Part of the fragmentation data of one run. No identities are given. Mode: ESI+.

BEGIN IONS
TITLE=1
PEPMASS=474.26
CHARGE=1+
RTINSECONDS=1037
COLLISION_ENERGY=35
222.12 999
455.33 433
456.33 247
457.35 219
454.33 185
223.20 155
383.26 108
401.35 84
165.11 77
310.36 67
236.23 64
397.26 62
384.26 55
458.43 49
293.43 43
398.25 27
402.38 23
END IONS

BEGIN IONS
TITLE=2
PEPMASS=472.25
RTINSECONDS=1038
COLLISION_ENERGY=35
455.30 999
222.16 554
454.36 463
456.29 257
383.27 214
401.28 153
397.26 144
384.26 78
310.28 73
223.19 63
293.17 60
461.70 49
453.36 44
382.31 43
402.38 42
165.18 36
220.23 32
398.29 31
END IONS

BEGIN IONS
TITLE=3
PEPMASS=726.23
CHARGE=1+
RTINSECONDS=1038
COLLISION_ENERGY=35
635.50 999
708.00 625
709.43 354
295.44 298
225.24 271
706.45 249
564.34 236
489.83 228
710.40 207
691.21 201
704.43 199
657.63 181
499.62 178
427.75 163
644.01 159
695.32 141
585.36 136
652.82 135
END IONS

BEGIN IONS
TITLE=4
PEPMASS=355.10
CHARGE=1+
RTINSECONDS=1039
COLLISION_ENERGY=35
163.06 999
145.00 33
END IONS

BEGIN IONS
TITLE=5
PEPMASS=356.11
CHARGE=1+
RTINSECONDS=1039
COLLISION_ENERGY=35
163.03 999
164.04 83
145.06 27
END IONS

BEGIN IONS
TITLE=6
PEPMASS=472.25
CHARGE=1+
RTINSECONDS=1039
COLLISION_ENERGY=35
455.36 999
454.43 487
222.09 380
456.33 262
383.27 174
397.22 118
401.23 116
310.34 97
384.29 77
293.25 66
382.21 50
453.30 48
223.17 40
398.24 40
402.22 38
373.30 34
165.14 32
234.16 22
END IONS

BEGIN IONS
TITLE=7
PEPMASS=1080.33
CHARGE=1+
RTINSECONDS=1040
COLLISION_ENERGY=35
919.66 999
1063.33 531
911.79 500
1056.93 486
957.38 416
1010.80 293
983.75 275
850.60 229
654.22 225
701.56 206
757.21 192
964.46 180
868.93 175
997.26 169
647.07 156
355.07 130
901.31 130
816.21 91
END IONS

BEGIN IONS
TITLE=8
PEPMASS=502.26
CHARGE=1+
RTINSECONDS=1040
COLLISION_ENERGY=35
310.33 999
470.31 600
250.21 469
291.23 276
252.26 229
311.34 160
293.33 150
485.28 146
236.21 133
471.30 127
222.15 92
484.29 80
218.00 77
251.22 72
269.11 62
193.13 61
220.21 61
253.29 60
END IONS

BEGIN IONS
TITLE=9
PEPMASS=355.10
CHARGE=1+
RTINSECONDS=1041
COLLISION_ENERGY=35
163.06 999
145.12 33
END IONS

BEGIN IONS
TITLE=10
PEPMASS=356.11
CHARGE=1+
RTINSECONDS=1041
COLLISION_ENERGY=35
163.08 999
164.08 98
145.04 26
END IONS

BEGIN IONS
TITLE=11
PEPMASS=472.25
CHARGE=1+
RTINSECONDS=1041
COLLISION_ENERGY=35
455.27 999
454.26 463
456.39 265
222.19 170
383.23 157
401.28 118
397.24 93
384.26 66
373.39 41
398.26 38
293.28 33
310.38 31
382.29 31
402.25 25
236.21 25
223.25 24
220.15 21
END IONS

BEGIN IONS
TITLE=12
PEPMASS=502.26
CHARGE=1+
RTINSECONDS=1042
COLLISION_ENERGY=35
310.25 999
470.27 573
222.11 388
250.20 369
291.19 220
293.33 213
485.37 201
252.29 185
311.27 122
236.19 121
471.36 93
218.14 80
220.22 68
321.31 68
251.22 68
269.19 61
193.13 61
484.34 52
END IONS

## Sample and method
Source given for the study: Solanum melongena
Instrument: LTQ-FT (Thermo Fisher Scientific)
Sample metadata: cultivar: Senryounigou; tissue: peel of fruit; organism: Solanum melongena
Data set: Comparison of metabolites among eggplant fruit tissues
